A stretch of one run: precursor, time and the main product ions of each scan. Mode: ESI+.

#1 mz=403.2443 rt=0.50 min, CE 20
(403.246,100)
(308.218,24)
(266.971,97)
(80.079,24)
(72.002,24)

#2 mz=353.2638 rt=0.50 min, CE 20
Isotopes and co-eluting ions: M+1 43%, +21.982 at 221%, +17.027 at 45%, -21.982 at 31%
(279.789,15)
(209.008,54)
(206.134,15)
(155.951,100)
(71.086,80)

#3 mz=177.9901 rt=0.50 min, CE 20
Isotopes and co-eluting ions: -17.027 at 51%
(134.953,27)
(68.709,27)
(56.943,100)
(45.464,27)
(45.284,27)

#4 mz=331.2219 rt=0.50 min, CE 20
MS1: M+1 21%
(328.702,10)
(240.904,52)
(229.940,47)
(165.986,56)
(160.910,100)
(123.031,10)
(58.073,49)
(57.072,55)

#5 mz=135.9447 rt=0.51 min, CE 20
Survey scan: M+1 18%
(70.972,100)
(51.773,100)
(43.015,100)

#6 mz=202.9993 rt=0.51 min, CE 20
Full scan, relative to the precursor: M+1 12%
(161.166,100)
(60.948,100)

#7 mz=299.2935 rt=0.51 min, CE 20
(299.291,48)
(292.836,55)
(223.855,13)
(177.166,36)
(177.007,42)
(71.084,79)
(57.070,100)

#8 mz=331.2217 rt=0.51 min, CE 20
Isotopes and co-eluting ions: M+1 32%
(331.223,100)
(315.331,11)
(248.878,11)
(246.991,41)
(241.951,41)
(234.928,41)
(227.947,44)
(212.190,11)
(210.962,53)
(186.922,52)
(178.919,88)
(177.914,75)
(160.911,57)
(143.136,11)
(137.894,11)
(130.978,49)
(103.055,52)
(88.863,11)
(85.101,41)
(83.085,16)
(43.057,89)

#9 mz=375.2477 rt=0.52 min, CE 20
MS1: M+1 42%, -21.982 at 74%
(375.249,100)
(256.898,41)
(255.040,7)
(240.946,16)
(217.270,7)
(141.083,7)
(56.942,42)

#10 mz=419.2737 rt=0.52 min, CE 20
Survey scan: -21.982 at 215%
(419.272,95)
(312.293,14)
(309.052,57)
(281.944,100)
(281.897,14)
(238.136,14)
(161.098,14)
(43.054,52)

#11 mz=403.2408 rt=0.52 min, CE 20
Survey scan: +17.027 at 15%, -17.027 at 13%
(403.240,82)
(353.854,100)
(338.583,18)
(301.266,18)
(210.567,18)
(199.278,18)
(62.858,18)
(44.729,18)

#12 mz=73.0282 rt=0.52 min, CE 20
(70.376,8)
(55.934,100)

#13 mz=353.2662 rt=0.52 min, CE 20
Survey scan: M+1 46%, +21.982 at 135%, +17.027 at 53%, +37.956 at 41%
(293.939,100)
(258.847,45)
(228.058,68)
(190.168,55)
(60.058,13)
(56.028,13)
(55.933,100)
(45.033,80)

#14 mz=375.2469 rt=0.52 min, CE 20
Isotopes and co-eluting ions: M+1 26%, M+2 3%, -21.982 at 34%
(375.251,100)
(341.298,34)
(273.708,10)
(206.586,10)

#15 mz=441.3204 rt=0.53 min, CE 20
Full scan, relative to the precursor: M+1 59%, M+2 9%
(371.701,5)
(315.878,17)
(315.177,21)
(292.234,29)
(291.235,18)
(271.771,5)
(247.205,18)
(205.889,13)
(180.907,5)
(174.012,26)
(165.099,16)
(133.084,27)
(107.085,17)
(57.069,100)
(45.034,59)

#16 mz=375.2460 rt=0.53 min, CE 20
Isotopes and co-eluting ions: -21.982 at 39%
(375.250,91)
(330.345,16)
(314.899,44)
(276.764,16)
(256.971,46)
(209.890,16)
(190.849,70)
(135.002,100)
(96.043,16)
(71.085,67)

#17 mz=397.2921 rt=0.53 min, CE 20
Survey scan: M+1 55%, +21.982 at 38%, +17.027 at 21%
(372.932,10)
(271.156,40)
(210.114,56)
(121.065,44)
(109.023,10)
(71.087,100)
(55.953,10)
(53.038,40)
(45.034,40)
(41.039,70)

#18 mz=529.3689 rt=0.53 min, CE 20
(529.367,50)
(524.411,24)
(486.339,45)
(485.341,63)
(442.322,100)
(426.939,24)
(417.271,24)
(320.186,24)
(311.694,24)
(292.234,74)
(172.996,24)
(121.064,92)
(41.039,92)

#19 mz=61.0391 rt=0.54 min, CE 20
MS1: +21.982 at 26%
(43.983,100)

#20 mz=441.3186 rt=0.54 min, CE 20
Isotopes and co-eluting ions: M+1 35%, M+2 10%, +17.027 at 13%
(374.981,15)
(351.923,82)
(322.051,57)
(305.128,62)
(247.202,92)
(201.851,49)
(173.924,15)
(165.926,15)
(165.090,61)
(121.063,84)
(61.040,72)
(57.961,23)
(45.032,26)
(41.040,100)

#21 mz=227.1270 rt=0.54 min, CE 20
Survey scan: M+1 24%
(205.924,100)
(177.639,100)
(151.572,100)
(126.582,100)

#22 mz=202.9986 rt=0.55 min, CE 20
(96.397,8)
(84.958,100)
(40.969,54)

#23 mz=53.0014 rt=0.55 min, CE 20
(53.001,100)

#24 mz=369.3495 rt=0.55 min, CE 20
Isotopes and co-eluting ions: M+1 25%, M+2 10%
(369.348,36)
(322.015,79)
(215.177,49)
(205.195,55)
(163.146,74)
(145.099,74)
(122.101,100)
(102.973,91)
(62.059,98)
(61.039,43)
(57.069,87)

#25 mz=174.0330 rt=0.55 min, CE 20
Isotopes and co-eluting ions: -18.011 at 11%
(110.932,15)
(47.912,15)
(44.992,100)
(41.550,15)

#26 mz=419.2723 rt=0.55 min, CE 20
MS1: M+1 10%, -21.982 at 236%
(360.319,67)
(299.795,45)
(297.870,55)
(172.798,14)
(135.081,29)
(85.100,100)
(67.932,14)

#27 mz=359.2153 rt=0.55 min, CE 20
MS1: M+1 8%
(346.928,93)
(341.302,100)
(285.231,30)
(238.840,30)
(206.868,100)

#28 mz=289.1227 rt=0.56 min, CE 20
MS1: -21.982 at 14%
(196.924,89)
(176.912,100)
(172.973,36)
(121.004,25)
(62.094,25)

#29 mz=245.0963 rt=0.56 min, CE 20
(179.961,12)
(145.857,12)
(87.059,12)
(71.083,96)
(58.070,53)
(43.055,100)

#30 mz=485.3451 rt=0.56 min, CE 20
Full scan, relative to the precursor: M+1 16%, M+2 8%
(299.150,73)
(148.971,15)
(148.919,98)
(134.091,95)
(121.063,60)
(58.073,95)
(51.021,100)

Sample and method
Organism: Homo sapiens
MS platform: Bruker TIMS tof MS
Preparation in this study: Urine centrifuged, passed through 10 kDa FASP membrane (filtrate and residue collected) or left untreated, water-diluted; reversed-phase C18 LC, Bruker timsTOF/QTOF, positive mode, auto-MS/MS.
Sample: material: urine; extract: FASP residue (concentrate); chromatography: Reversed phase; Bruker Intensity Solo 1.8 C18-2 (2.1 × 100 mm 1.8 μm 90 Å)
Study: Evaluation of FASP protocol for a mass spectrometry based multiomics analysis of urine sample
